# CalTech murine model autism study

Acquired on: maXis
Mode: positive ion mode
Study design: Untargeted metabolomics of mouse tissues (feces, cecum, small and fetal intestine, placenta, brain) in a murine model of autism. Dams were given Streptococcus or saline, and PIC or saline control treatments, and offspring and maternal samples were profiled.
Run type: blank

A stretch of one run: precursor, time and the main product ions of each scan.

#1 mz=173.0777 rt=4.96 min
90.904 12
98.018 10
118.911 11
129.042 11
131.929 15
145.116 11
148.999 10
161.057 9
161.084 19
173.076 100

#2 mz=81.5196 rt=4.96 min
79.017 100

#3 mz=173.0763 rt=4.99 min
90.904 10
125.092 13
131.927 17
132.950 11
142.953 14
144.091 12
149.940 23
159.081 11
161.084 12
173.077 100

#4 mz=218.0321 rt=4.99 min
87.042 29
98.973 100
139.993 40
159.016 28
160.099 33
165.001 31
177.018 38
181.061 44
193.015 36
213.011 27

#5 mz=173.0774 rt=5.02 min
111.037 8
130.990 12
131.927 19
145.074 15
149.943 14
149.961 9
150.009 21
155.104 11
159.074 9
173.076 100

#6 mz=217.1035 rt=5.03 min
98.972 16
116.980 8
133.927 14
134.993 8
171.080 9
189.069 7
193.012 10
195.001 12
198.149 13
217.107 100

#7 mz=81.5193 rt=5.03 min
76.514 31
79.017 100

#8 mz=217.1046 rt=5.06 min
98.977 7
153.966 7
159.050 8
173.959 8
173.982 23
174.963 12
180.098 8
194.999 7
201.089 7
217.101 100

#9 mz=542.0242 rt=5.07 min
395.487 10
442.474 9
451.500 16
453.950 10
498.491 100
499.000 17
507.499 85
507.998 26
509.998 80
519.008 33

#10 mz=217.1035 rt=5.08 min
78.982 8
98.973 20
116.986 9
134.966 10
155.109 12
159.002 15
174.946 9
174.976 8
191.015 9
217.102 100

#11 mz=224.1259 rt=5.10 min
109.068 8
124.018 6
137.960 6
140.000 9
141.955 15
155.974 7
194.080 11
195.089 7
200.103 8
224.126 100

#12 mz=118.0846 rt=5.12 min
97.004 12
98.973 17
118.084 100

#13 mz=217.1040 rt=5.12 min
110.035 12
130.081 11
140.005 11
161.052 9
174.989 15
176.052 9
185.021 8
193.014 9
194.992 8
217.102 100

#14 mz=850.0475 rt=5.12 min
132.984 6
158.925 8
490.253 8
543.960 11
595.853 7
675.987 11
807.999 100
809.000 21
826.876 6
850.042 43

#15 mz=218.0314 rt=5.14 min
98.971 100
129.094 57
134.940 61
148.994 57
176.116 80
177.018 89
194.031 48
195.987 50
201.015 56
205.043 56

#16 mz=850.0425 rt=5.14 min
245.937 7
297.950 7
451.960 8
675.982 13
806.047 8
807.470 6
807.998 100
809.003 25
810.006 18
850.044 55

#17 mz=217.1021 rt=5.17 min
132.918 9
132.949 10
138.124 8
155.973 9
167.006 9
171.144 8
171.992 9
181.029 12
195.014 11
217.103 100

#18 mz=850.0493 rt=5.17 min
245.938 5
349.222 4
496.974 4
563.947 5
655.959 6
807.999 100
809.000 18
817.903 5
847.053 6
850.061 16

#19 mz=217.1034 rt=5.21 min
116.984 8
138.971 8
153.007 11
160.005 12
173.059 8
177.009 9
182.912 9
192.967 10
200.000 8
217.103 100

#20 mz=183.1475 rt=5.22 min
85.066 9
97.966 17
115.053 8
135.014 9
140.995 11
141.957 30
144.038 9
156.134 66
176.981 16
183.147 100

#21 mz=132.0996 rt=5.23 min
86.097 100
91.053 12
107.023 11
118.981 17
130.024 16
132.099 54

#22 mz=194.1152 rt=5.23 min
89.061 8
116.060 8
117.067 8
131.002 8
135.013 7
135.043 39
141.021 7
148.988 8
180.991 9
194.116 100

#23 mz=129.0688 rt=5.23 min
86.021 5
86.955 11
98.022 12
129.069 100

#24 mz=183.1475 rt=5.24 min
96.089 13
97.991 15
99.045 14
101.949 13
141.955 16
156.138 70
158.968 13
159.966 29
160.971 18
183.146 100

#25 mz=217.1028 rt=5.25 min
98.971 10
132.955 20
135.965 13
142.955 15
174.982 10
192.972 12
194.994 14
203.105 15
212.990 12
217.104 100

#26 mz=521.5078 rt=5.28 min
205.064 12
326.906 12
376.659 10
395.484 16
497.799 10
498.488 100
498.899 10
499.500 12
507.496 77
510.999 10

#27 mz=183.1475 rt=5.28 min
97.969 15
101.944 16
109.094 16
116.968 15
131.973 18
141.955 40
156.137 100
159.087 16
159.967 46
183.145 74

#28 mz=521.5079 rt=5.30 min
247.930 10
424.477 9
455.924 10
457.010 11
498.428 11
498.490 100
499.003 9
507.491 39
516.495 19
519.515 11

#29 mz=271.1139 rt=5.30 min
98.973 10
119.083 8
121.102 11
171.009 9
183.070 7
202.882 8
239.041 8
247.052 10
260.078 11
271.114 100

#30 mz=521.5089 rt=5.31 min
305.259 9
416.107 9
439.973 9
454.958 17
458.239 9
489.489 15
498.493 100
499.000 26
507.495 69
508.009 21

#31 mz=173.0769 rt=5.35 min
86.976 11
104.967 9
117.032 14
122.016 12
125.968 11
131.928 26
150.011 21
154.968 13
155.974 17
173.078 100

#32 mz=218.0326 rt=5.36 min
117.069 64
129.985 92
131.972 59
156.891 100
164.951 95
176.027 79
177.012 64
201.090 90
205.026 67
211.972 62

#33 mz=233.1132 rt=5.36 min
128.016 7
143.052 8
154.939 8
172.946 6
183.023 6
206.051 8
209.023 12
220.971 8
228.943 6
233.112 100

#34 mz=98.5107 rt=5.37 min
86.973 27
87.002 58
87.082 22
96.010 100
97.006 41

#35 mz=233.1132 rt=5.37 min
112.993 11
150.932 8
168.950 10
174.991 10
175.120 8
176.939 12
184.942 9
212.134 10
230.063 8
233.113 100

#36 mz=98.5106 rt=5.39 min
79.015 43
80.052 65
87.003 100
88.003 35
88.910 18
95.997 52

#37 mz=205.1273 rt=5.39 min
162.034 9
162.999 10
163.984 7
164.027 9
178.119 8
181.994 14
187.005 9
187.107 12
190.094 7
205.125 100

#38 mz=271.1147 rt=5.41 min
114.919 8
115.958 7
116.986 8
190.968 8
214.927 9
228.970 12
248.009 8
249.993 11
268.837 9
271.115 100

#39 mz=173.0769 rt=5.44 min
86.090 10
114.030 12
122.024 8
131.928 29
132.004 9
149.004 11
149.954 15
159.072 11
161.010 11
173.076 100

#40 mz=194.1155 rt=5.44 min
99.994 12
124.992 8
133.911 7
135.039 19
163.031 8
169.997 10
170.084 11
170.951 8
181.101 9
194.116 100

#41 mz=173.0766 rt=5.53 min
112.951 9
131.927 17
131.995 9
132.933 9
145.073 9
149.067 12
149.942 20
153.064 10
161.089 9
173.077 100

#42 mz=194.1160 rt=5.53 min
135.042 14
136.047 11
137.039 9
145.062 10
146.999 9
149.038 10
156.054 8
158.075 10
173.064 8
194.115 100

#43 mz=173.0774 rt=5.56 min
128.004 16
128.987 12
131.024 15
131.934 17
132.003 31
132.956 20
149.937 40
150.010 14
159.041 15
173.080 100

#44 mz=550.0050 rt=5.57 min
115.959 25
501.987 22
505.127 22
517.506 20
519.505 31
526.502 32
526.993 100
527.484 71
531.503 28
541.004 26

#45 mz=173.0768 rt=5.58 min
84.961 7
115.954 7
131.929 32
132.955 13
149.927 6
150.011 21
150.966 6
156.141 6
168.975 7
173.076 100

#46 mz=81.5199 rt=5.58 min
76.516 19
79.017 100

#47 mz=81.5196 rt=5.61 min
76.516 16
79.018 100

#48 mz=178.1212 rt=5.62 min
84.955 13
98.973 13
116.982 11
119.048 16
127.026 12
138.032 12
138.958 12
151.053 11
170.961 10
178.120 100

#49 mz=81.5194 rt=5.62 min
75.525 15
76.516 18
79.014 100

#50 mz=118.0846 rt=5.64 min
96.970 6
98.972 7
99.976 4
106.038 5
116.081 4
118.084 100

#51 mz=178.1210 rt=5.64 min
98.974 22
101.078 15
103.988 15
109.022 15
119.050 25
130.985 15
134.996 16
136.114 15
146.046 24
178.120 100

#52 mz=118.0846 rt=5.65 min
104.016 5
106.993 7
118.086 100

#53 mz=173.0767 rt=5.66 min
109.097 7
114.048 6
129.068 7
131.925 17
132.000 15
132.887 9
153.959 8
155.972 8
157.026 7
173.075 100

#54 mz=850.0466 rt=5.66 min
245.936 5
560.394 6
675.977 13
693.496 6
719.954 5
765.259 5
808.002 100
809.008 9
809.999 6
850.042 43

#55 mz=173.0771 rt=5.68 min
130.987 11
131.926 8
132.002 6
148.973 8
149.941 18
150.007 8
155.066 8
159.072 7
170.065 8
173.077 100

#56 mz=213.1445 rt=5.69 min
83.021 7
88.037 8
135.112 7
141.001 7
177.989 7
195.122 8
198.132 10
200.102 10
209.979 14
213.145 100

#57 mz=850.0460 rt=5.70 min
254.192 5
299.925 10
319.937 5
359.946 7
362.074 5
675.984 11
807.997 100
809.003 29
810.000 11
850.040 35

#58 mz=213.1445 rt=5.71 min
84.957 22
131.934 12
158.051 13
170.997 13
172.956 18
183.959 13
191.967 13
194.102 12
195.122 42
213.145 100

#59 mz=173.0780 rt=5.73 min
128.991 14
131.926 65
131.994 16
136.060 13
138.032 19
145.085 16
149.001 14
150.012 19
161.057 13
173.076 100

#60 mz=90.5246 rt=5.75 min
77.996 23
79.018 29
87.003 100
88.004 20
88.021 58
